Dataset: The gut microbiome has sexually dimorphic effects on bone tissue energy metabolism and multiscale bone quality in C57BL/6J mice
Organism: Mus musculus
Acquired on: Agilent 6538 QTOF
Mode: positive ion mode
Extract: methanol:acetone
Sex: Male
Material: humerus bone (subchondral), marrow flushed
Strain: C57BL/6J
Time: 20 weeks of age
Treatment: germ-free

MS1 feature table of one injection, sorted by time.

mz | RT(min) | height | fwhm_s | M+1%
317.116 | 0.25 | 1.1e3 | 41 | -
192.155 | 0.25 | 1.1e3 | 7 | -
144.977 | 0.28 | 4.2e3 | 40 | -
702.859 | 0.28 | 3.1e3 | 16 | -
104.954 | 0.28 | 2.1e3 | 14 | -
230.979 | 0.28 | 1.9e3 | 33 | -
355.148 | 0.28 | 1.7e3 | 12 | -
268.257 | 0.28 | 1.3e3 | 16 | -
515.882 | 0.28 | 1.3e3 | 16 | -
298.965 | 0.30 | 4.1e3 | 40 | -
634.865 | 0.30 | 3.9e3 | 34 | -
160.031 | 0.30 | 3.3e3 | 40 | -
217.041 | 0.30 | 2.5e3 | 39 | -
135.102 | 0.30 | 2.4e3 | 40 | -
431.060 | 0.30 | 1.7e3 | 39 | -
126.969 | 0.30 | 1.6e3 | 16 | -
102.197 | 0.30 | 1.6e3 | 33 | -
974.800 | 0.30 | 1.2e3 | 26 | -
291.116 | 0.32 | 3.0e3 | 29 | -
298.022 | 0.32 | 2.4e3 | 39 | -
245.095 | 0.32 | 2.3e3 | 40 | -
906.812 | 0.32 | 1.8e3 | 33 | -
213.139 | 0.32 | 1.8e3 | 14 | -
227.027 | 0.32 | 1.3e3 | 15 | -
260.044 | 0.32 | 1.3e3 | 13 | -
311.002 | 0.32 | 1.3e3 | 22 | -
102.215 | 0.32 | 1.1e3 | 8 | -
434.939 | 0.32 | 1.1e3 | 12 | -
702.850 | 0.35 | 3.1e3 | 33 | -
162.012 | 0.35 | 2.6e3 | 20 | -
217.077 | 0.35 | 2.6e3 | 40 | -
106.062 | 0.35 | 2.3e3 | 40 | -
227.158 | 0.35 | 1.7e3 | 40 | -
123.135 | 0.37 | 3.1e3 | 41 | -
267.113 | 0.37 | 1.4e3 | 15 | -
107.965 | 0.39 | 3.9e3 | 39 | -
270.975 | 0.39 | 3.6e3 | 39 | -
288.150 | 0.39 | 2.2e3 | 40 | -
203.061 | 0.39 | 2.1e3 | 28 | -
198.121 | 0.41 | 2.4e3 | 8 | -
389.243 | 0.41 | 1.9e3 | 37 | -
216.918 | 0.41 | 1.7e3 | 16 | -
177.010 | 0.41 | 1.5e3 | 15 | -
259.108 | 0.41 | 1.4e3 | 23 | -
165.009 | 0.41 | 1.3e3 | 5 | -
447.894 | 0.41 | 1.3e3 | 12 | -
104.012 | 0.41 | 1.0e3 | 14 | -
175.030 | 0.44 | 5.2e3 | 40 | -
120.983 | 0.44 | 4.5e3 | 40 | -
233.072 | 0.44 | 2.1e3 | 41 | -
141.134 | 0.44 | 2.1e3 | 21 | -
252.965 | 0.44 | 2.0e3 | 19 | -
189.010 | 0.44 | 1.9e3 | 25 | -
269.991 | 0.44 | 1.7e3 | 10 | -
349.176 | 0.44 | 1.7e3 | 38 | -
362.924 | 0.46 | 5.4e3 | 8 | -
289.119 | 0.46 | 2.8e3 | 42 | -
123.154 | 0.46 | 1.5e3 | 38 | -
240.171 | 0.46 | 9.8e2 | 8 | -
152.115 | 0.48 | 1.4e3 | 7 | -
128.140 | 0.50 | 2.7e3 | 40 | -
240.230 | 0.50 | 1.2e3 | 11 | -
333.150 | 0.50 | 1.2e3 | 22 | -
255.054 | 0.53 | 4.4e3 | 39 | -
295.147 | 0.53 | 3.3e3 | 40 | -
583.873 | 0.53 | 1.1e3 | 8 | -
198.125 | 0.55 | 2.1e3 | 10 | -
288.074 | 0.55 | 1.5e3 | 12 | -
502.931 | 0.55 | 9.3e2 | 7 | -
164.139 | 0.57 | 3.2e3 | 42 | -
161.013 | 0.57 | 3.2e3 | 23 | -
369.258 | 0.57 | 1.5e3 | 19 | -
174.993 | 0.57 | 1.4e3 | 18 | -
254.244 | 0.57 | 1.3e3 | 16 | -
289.155 | 0.60 | 1.7e3 | 40 | -
188.026 | 0.62 | 3.4e3 | 39 | -
191.024 | 0.62 | 2.0e3 | 33 | -
241.039 | 0.62 | 1.6e3 | 25 | -
262.129 | 0.62 | 1.6e3 | 25 | -
198.993 | 0.62 | 1.6e3 | 22 | -
147.087 | 0.62 | 1.5e3 | 7 | -
203.026 | 0.62 | 1.4e3 | 19 | -
324.980 | 0.62 | 1.2e3 | 12 | -
337.097 | 0.62 | 1.1e3 | 10 | -
139.121 | 0.64 | 3.8e3 | 40 | -
269.991 | 0.64 | 2.3e3 | 8 | -
273.160 | 0.64 | 1.1e3 | 12 | -
320.949 | 0.64 | 1.0e3 | 11 | -
126.969 | 0.69 | 2.1e3 | 8 | -
178.154 | 0.69 | 1.4e3 | 8 | -
373.225 | 0.69 | 1.4e3 | 22 | -
329.100 | 0.69 | 1.1e3 | 16 | -
215.119 | 0.69 | 1.0e3 | 10 | -
212.196 | 0.69 | 1.0e3 | 14 | -
362.917 | 0.71 | 4.6e3 | 5 | -
231.053 | 0.71 | 4.1e3 | 14 | -
291.110 | 0.71 | 2.4e3 | 11 | -
190.039 | 0.71 | 2.3e3 | 40 | -
104.104 | 0.71 | 2.1e3 | 40 | -
133.980 | 0.71 | 1.9e3 | 25 | -
141.134 | 0.71 | 1.5e3 | 12 | -
100.953 | 0.71 | 1.3e3 | 11 | -
203.061 | 0.71 | 1.3e3 | 5 | -
118.120 | 0.73 | 3.8e3 | 40 | -
198.121 | 0.73 | 2.4e3 | 14 | -
162.012 | 0.73 | 2.4e3 | 7 | -
355.141 | 0.73 | 1.8e3 | 37 | -
213.007 | 0.75 | 2.3e3 | 39 | -
136.045 | 0.75 | 2.3e3 | 15 | -
260.044 | 0.78 | 1.5e3 | 10 | -
413.261 | 0.82 | 5.7e3 | 8 | -
139.117 | 2.82 | 5.3e3 | 20 | -
493.113 | 2.87 | 5.4e3 | 5 | -
340.349 | 2.89 | 5.2e3 | 11 | -
736.831 | 2.96 | 4.9e3 | 5 | -
112.046 | 3.00 | 4.7e3 | 8 | -
555.855 | 3.05 | 5.7e3 | 11 | -
1065.643 | 3.05 | 5.6e3 | 5 | -
176.141 | 3.05 | 4.9e3 | 23 | -
575.116 | 3.09 | 5.5e3 | 5 | -
139.117 | 3.25 | 5.5e3 | 22 | -
489.882 | 3.30 | 4.6e3 | 10 | -
423.154 | 3.36 | 5.2e3 | 8 | -
550.318 | 3.36 | 5.2e3 | 8 | -
147.087 | 3.39 | 4.6e3 | 25 | -
651.855 | 3.41 | 5.8e3 | 30 | -
557.874 | 3.41 | 5.3e3 | 33 | -
923.802 | 3.48 | 5.0e3 | 25 | -
871.800 | 3.48 | 4.3e3 | 20 | -
761.829 | 3.50 | 5.1e3 | 26 | -
803.813 | 3.50 | 4.5e3 | 15 | -
922.797 | 3.52 | 4.8e3 | 12 | -
880.815 | 3.52 | 4.2e3 | 14 | -
990.784 | 3.52 | 4.1e3 | 10 | -
906.812 | 3.55 | 5.4e3 | 25 | -
715.361 | 3.55 | 4.5e3 | 10 | -
939.786 | 3.57 | 4.1e3 | 11 | -
812.830 | 3.59 | 4.6e3 | 8 | -
964.778 | 3.59 | 3.9e3 | 10 | -
639.940 | 3.61 | 5.2e3 | 16 | -
600.323 | 3.61 | 5.2e3 | 11 | -
896.794 | 3.61 | 4.7e3 | 11 | -
828.802 | 3.64 | 5.8e3 | 16 | -
617.366 | 3.66 | 5.2e3 | 12 | -
682.794 | 3.71 | 5.9e3 | 22 | -
284.179 | 3.71 | 5.3e3 | 20 | -
412.844 | 3.71 | 5.0e3 | 14 | -
546.823 | 3.73 | 5.7e3 | 19 | -
400.821 | 3.73 | 4.7e3 | 10 | -
674.766 | 3.75 | 4.1e3 | 10 | -
616.804 | 3.75 | 4.0e3 | 5 | -
342.862 | 3.77 | 5.7e3 | 8 | -
684.795 | 3.77 | 3.6e3 | 14 | -
742.752 | 3.80 | 4.4e3 | 11 | -
622.336 | 3.80 | 4.3e3 | 10 | -
104.236 | 3.80 | 3.1e3 | 18 | -
604.780 | 3.82 | 3.9e3 | 8 | -
614.810 | 3.86 | 5.4e3 | 22 | -
234.891 | 3.89 | 5.6e3 | 18 | -
176.141 | 3.91 | 5.7e3 | 44 | -
436.856 | 3.91 | 5.0e3 | 14 | -
818.770 | 3.93 | 4.6e3 | 33 | -
151.126 | 3.98 | 5.6e3 | 23 | -
135.102 | 4.00 | 5.3e3 | 27 | -
672.428 | 4.02 | 5.3e3 | 11 | 85
336.925 | 4.02 | 4.9e3 | 14 | -
683.967 | 4.05 | 4.7e3 | 5 | -
844.777 | 4.07 | 5.4e3 | 19 | -
980.750 | 4.09 | 3.9e3 | 14 | -
106.062 | 4.11 | 5.7e3 | 50 | -
112.891 | 4.11 | 5.5e3 | 7 | -
896.788 | 4.11 | 4.6e3 | 15 | -
770.841 | 4.11 | 4.5e3 | 11 | -
104.954 | 4.11 | 3.8e3 | 11 | -
828.802 | 4.14 | 5.5e3 | 18 | -
336.918 | 4.14 | 5.5e3 | 11 | -
131.959 | 4.14 | 5.4e3 | 19 | -
164.139 | 4.14 | 5.3e3 | 38 | -
838.834 | 4.14 | 4.8e3 | 11 | -
954.745 | 4.14 | 4.0e3 | 18 | -
472.898 | 4.16 | 5.1e3 | 14 | -
572.824 | 4.16 | 4.9e3 | 20 | -
938.767 | 4.16 | 4.2e3 | 15 | -
676.854 | 4.18 | 5.1e3 | 15 | -
922.791 | 4.18 | 4.9e3 | 7 | -
666.822 | 4.18 | 4.7e3 | 12 | -
886.761 | 4.18 | 4.6e3 | 23 | -
744.839 | 4.18 | 4.2e3 | 12 | -
462.855 | 4.20 | 5.5e3 | 14 | -
637.875 | 4.20 | 5.4e3 | 8 | 117
734.812 | 4.20 | 5.3e3 | 16 | -
394.869 | 4.20 | 5.0e3 | 8 | -
630.387 | 4.20 | 4.9e3 | 8 | -
169.168 | 4.25 | 4.4e3 | 29 | -
708.458 | 4.27 | 5.2e3 | 14 | 80
710.412 | 4.30 | 5.1e3 | 5 | -
382.276 | 4.30 | 4.6e3 | 7 | -
659.889 | 4.32 | 5.9e3 | 10 | -
139.910 | 4.32 | 5.7e3 | 19 | -
746.444 | 4.36 | 5.0e3 | 8 | -
370.175 | 4.36 | 4.8e3 | 5 | -
539.262 | 4.36 | 4.6e3 | 11 | -
454.164 | 4.36 | 3.9e3 | 12 | -
355.246 | 4.39 | 5.8e3 | 8 | -
162.047 | 4.39 | 5.8e3 | 16 | -
134.016 | 4.39 | 4.1e3 | 7 | -
214.136 | 4.39 | 3.8e3 | 15 | -
201.928 | 4.39 | 3.8e3 | 11 | -
480.270 | 4.39 | 3.6e3 | 14 | -
660.389 | 4.41 | 5.0e3 | 10 | -
114.891 | 4.43 | 5.7e3 | 27 | -
217.103 | 4.43 | 4.6e3 | 25 | -
126.019 | 4.45 | 5.4e3 | 15 | -
170.028 | 4.48 | 5.0e3 | 8 | -
724.937 | 4.48 | 3.2e3 | 8 | -
673.917 | 4.57 | 5.5e3 | 11 | 103
457.231 | 4.57 | 5.5e3 | 8 | -
585.369 | 4.57 | 5.1e3 | 5 | -
687.929 | 4.57 | 3.5e3 | 7 | -
685.377 | 4.57 | 3.3e3 | 8 | -
172.130 | 4.59 | 4.7e3 | 12 | -
217.097 | 4.59 | 4.3e3 | 16 | -
123.154 | 4.59 | 3.9e3 | 142 | -
768.487 | 4.61 | 4.8e3 | 8 | 50
740.451 | 4.61 | 4.8e3 | 11 | -
523.326 | 4.61 | 3.1e3 | 5 | -
130.155 | 4.61 | 2.8e3 | 48 | -
307.254 | 4.64 | 5.8e3 | 8 | -
509.315 | 4.64 | 5.7e3 | 10 | 66
208.147 | 4.64 | 3.6e3 | 33 | -
356.223 | 4.64 | 3.3e3 | 7 | -
126.124 | 4.64 | 2.7e3 | 11 | -
201.226 | 4.66 | 4.8e3 | 8 | -
750.002 | 4.66 | 4.4e3 | 11 | 100
760.467 | 4.66 | 4.3e3 | 11 | -
764.520 | 4.66 | 2.3e3 | 7 | -
738.465 | 4.68 | 5.8e3 | 10 | 83
124.392 | 4.68 | 3.6e3 | 15 | -
134.113 | 4.68 | 2.4e3 | 23 | -
198.125 | 4.70 | 3.6e3 | 15 | -
113.105 | 4.70 | 3.3e3 | 19 | -
706.395 | 4.70 | 3.1e3 | 8 | -
695.924 | 4.73 | 3.7e3 | 8 | -
138.167 | 4.73 | 1.7e3 | 25 | -
281.839 | 4.75 | 4.4e3 | 49 | -
124.439 | 4.75 | 3.3e3 | 7 | -
500.306 | 4.75 | 2.6e3 | 7 | -
124.528 | 4.75 | 2.2e3 | 10 | -
699.406 | 4.77 | 4.2e3 | 10 | -
399.750 | 4.77 | 2.4e3 | 42 | -
774.998 | 4.80 | 5.6e3 | 10 | -
283.833 | 4.80 | 4.0e3 | 89 | -
524.329 | 4.80 | 3.8e3 | 7 | -
198.855 | 4.80 | 3.7e3 | 25 | -
124.574 | 4.80 | 2.2e3 | 5 | -
479.241 | 4.82 | 4.0e3 | 7 | -
157.105 | 4.82 | 3.4e3 | 5 | -
792.543 | 4.82 | 3.0e3 | 10 | -
124.481 | 4.82 | 2.9e3 | 10 | -
782.481 | 4.82 | 2.8e3 | 8 | -
122.160 | 4.82 | 2.1e3 | 37 | -
696.925 | 4.82 | 1.8e3 | 8 | -
124.415 | 4.84 | 3.5e3 | 10 | -
764.510 | 4.84 | 3.1e3 | 7 | -
135.098 | 4.84 | 2.5e3 | 10 | -
768.544 | 4.84 | 2.2e3 | 8 | -
772.522 | 4.86 | 4.6e3 | 7 | -
124.446 | 4.86 | 3.2e3 | 20 | -
341.794 | 4.86 | 2.8e3 | 41 | -
124.547 | 4.86 | 2.5e3 | 12 | -
272.787 | 4.89 | 2.5e3 | 10 | -
112.046 | 4.89 | 2.2e3 | 20 | -
179.997 | 4.91 | 2.1e3 | 12 | -
124.400 | 4.93 | 3.8e3 | 19 | -
124.571 | 4.93 | 2.6e3 | 12 | -
488.290 | 4.93 | 2.1e3 | 11 | -
223.878 | 4.93 | 1.8e3 | 10 | -
720.421 | 4.95 | 4.8e3 | 8 | 77
760.477 | 4.95 | 4.3e3 | 8 | 71
717.940 | 4.95 | 2.8e3 | 8 | -
271.960 | 4.95 | 2.8e3 | 25 | -
106.062 | 4.95 | 2.7e3 | 7 | -
728.406 | 4.95 | 2.2e3 | 7 | -
198.125 | 4.98 | 2.9e3 | 20 | -
164.925 | 5.00 | 3.5e3 | 79 | -
124.408 | 5.00 | 3.5e3 | 16 | -
794.032 | 5.02 | 2.8e3 | 10 | 83
501.255 | 5.02 | 2.8e3 | 5 | -
808.543 | 5.02 | 2.0e3 | 5 | -
126.089 | 5.04 | 5.1e3 | 116 | -
796.503 | 5.04 | 4.9e3 | 10 | 70
124.311 | 5.04 | 4.7e3 | 8 | -
314.773 | 5.04 | 2.9e3 | 60 | -
573.624 | 5.04 | 2.4e3 | 11 | -
457.707 | 5.07 | 2.7e3 | 48 | -
136.057 | 5.07 | 2.2e3 | 19 | -
538.664 | 5.07 | 2.1e3 | 8 | -
780.430 | 5.07 | 1.5e3 | 14 | -
258.812 | 5.09 | 5.6e3 | 75 | -
425.748 | 5.09 | 3.6e3 | 7 | -
372.735 | 5.09 | 2.9e3 | 29 | -
401.748 | 5.09 | 2.0e3 | 26 | -
459.703 | 5.09 | 2.0e3 | 38 | -
436.209 | 5.11 | 5.5e3 | 10 | -
849.434 | 5.11 | 4.3e3 | 8 | -
782.491 | 5.11 | 3.3e3 | 5 | 64
371.320 | 5.14 | 4.8e3 | 7 | -
742.430 | 5.14 | 3.0e3 | 11 | 106
430.692 | 5.14 | 2.7e3 | 65 | -
268.257 | 5.14 | 2.1e3 | 12 | -
196.860 | 5.16 | 4.9e3 | 86 | -
138.048 | 5.16 | 2.2e3 | 10 | -
198.855 | 5.18 | 4.5e3 | 20 | -
226.173 | 5.18 | 2.2e3 | 11 | -
374.732 | 5.18 | 2.1e3 | 50 | -
819.517 | 5.20 | 2.0e3 | 7 | -
124.512 | 5.23 | 2.3e3 | 11 | -
124.606 | 5.23 | 2.2e3 | 8 | -
365.273 | 5.25 | 4.3e3 | 10 | -
124.443 | 5.25 | 2.7e3 | 15 | -
836.531 | 5.25 | 1.8e3 | 15 | -
124.559 | 5.25 | 1.7e3 | 18 | -
816.036 | 5.25 | 1.7e3 | 11 | -
102.088 | 5.27 | 2.3e3 | 23 | -
100.074 | 5.27 | 2.0e3 | 14 | -
339.797 | 5.27 | 1.7e3 | 10 | -
432.686 | 5.29 | 3.0e3 | 57 | -
764.443 | 5.29 | 1.9e3 | 8 | -
113.105 | 5.32 | 2.0e3 | 10 | -
124.629 | 5.32 | 1.5e3 | 10 | -
900.565 | 5.34 | 4.1e3 | 7 | -
316.769 | 5.34 | 1.9e3 | 22 | -
447.761 | 5.36 | 5.4e3 | 7 | 54
872.529 | 5.36 | 5.2e3 | 7 | -
458.727 | 5.36 | 2.7e3 | 5 | -
490.645 | 5.36 | 2.3e3 | 33 | -
176.141 | 5.36 | 2.0e3 | 27 | -
124.578 | 5.36 | 1.7e3 | 12 | -
138.904 | 5.39 | 3.3e3 | 79 | -
124.509 | 5.39 | 1.8e3 | 14 | -
124.214 | 5.41 | 4.1e3 | 11 | -
568.355 | 5.41 | 1.7e3 | 8 | -
517.661 | 5.41 | 1.7e3 | 11 | -
840.533 | 5.43 | 2.6e3 | 8 | 86
144.133 | 5.43 | 2.1e3 | 14 | -
191.038 | 5.48 | 4.5e3 | 22 | -
198.121 | 5.48 | 2.6e3 | 22 | -
200.857 | 5.48 | 2.1e3 | 11 | -
372.735 | 5.48 | 2.1e3 | 30 | -
124.210 | 5.50 | 4.3e3 | 15 | -
156.039 | 5.50 | 3.4e3 | 11 | -
257.242 | 5.50 | 1.8e3 | 20 | -
137.922 | 5.52 | 3.4e3 | 31 | -
498.394 | 5.52 | 2.7e3 | 5 | -
384.687 | 5.52 | 2.5e3 | 40 | -
124.412 | 5.52 | 2.4e3 | 5 | -
446.636 | 5.52 | 1.8e3 | 12 | -
326.732 | 5.54 | 3.1e3 | 38 | -
503.290 | 5.54 | 1.7e3 | 14 | -
388.681 | 5.54 | 1.6e3 | 19 | -
124.613 | 5.54 | 1.3e3 | 5 | -
151.126 | 5.57 | 2.0e3 | 23 | -
469.772 | 5.59 | 5.4e3 | 8 | -
438.289 | 5.59 | 5.3e3 | 12 | -
483.790 | 5.59 | 4.7e3 | 7 | -
130.155 | 5.59 | 3.2e3 | 38 | -
386.681 | 5.59 | 2.6e3 | 31 | -
944.590 | 5.59 | 1.9e3 | 5 | -
527.288 | 5.61 | 4.0e3 | 14 | -
461.263 | 5.61 | 3.8e3 | 11 | -
324.729 | 5.61 | 1.9e3 | 10 | -
570.247 | 5.61 | 1.9e3 | 7 | -
442.647 | 5.61 | 1.8e3 | 30 | -
444.639 | 5.64 | 2.2e3 | 26 | -
124.516 | 5.64 | 2.0e3 | 14 | -
480.300 | 5.66 | 4.8e3 | 14 | -
140.899 | 5.66 | 2.8e3 | 76 | -
524.265 | 5.66 | 2.2e3 | 14 | -
177.019 | 5.66 | 2.2e3 | 19 | -
182.958 | 5.66 | 2.1e3 | 16 | -
478.282 | 5.68 | 3.0e3 | 12 | -
198.125 | 5.68 | 2.7e3 | 48 | -
328.727 | 5.68 | 2.5e3 | 41 | -
504.297 | 5.68 | 2.4e3 | 10 | -
124.901 | 5.68 | 2.1e3 | 38 | -
124.551 | 5.68 | 1.6e3 | 10 | -
100.074 | 5.70 | 2.1e3 | 15 | -
226.173 | 5.73 | 2.3e3 | 30 | -
124.602 | 5.73 | 1.6e3 | 8 | -
1221.975 | 5.73 | 1.5e3 | 10 | -
909.535 | 5.77 | 2.3e3 | 12 | -
454.283 | 5.79 | 5.0e3 | 12 | -
139.117 | 5.79 | 4.7e3 | 69 | -
124.377 | 5.79 | 2.9e3 | 14 | -
123.939 | 5.79 | 1.6e3 | 15 | -
124.284 | 5.82 | 4.2e3 | 10 | -
965.539 | 5.82 | 4.1e3 | 5 | 42
217.097 | 5.82 | 3.5e3 | 34 | -
124.443 | 5.82 | 2.7e3 | 22 | -
627.526 | 5.82 | 1.9e3 | 14 | -
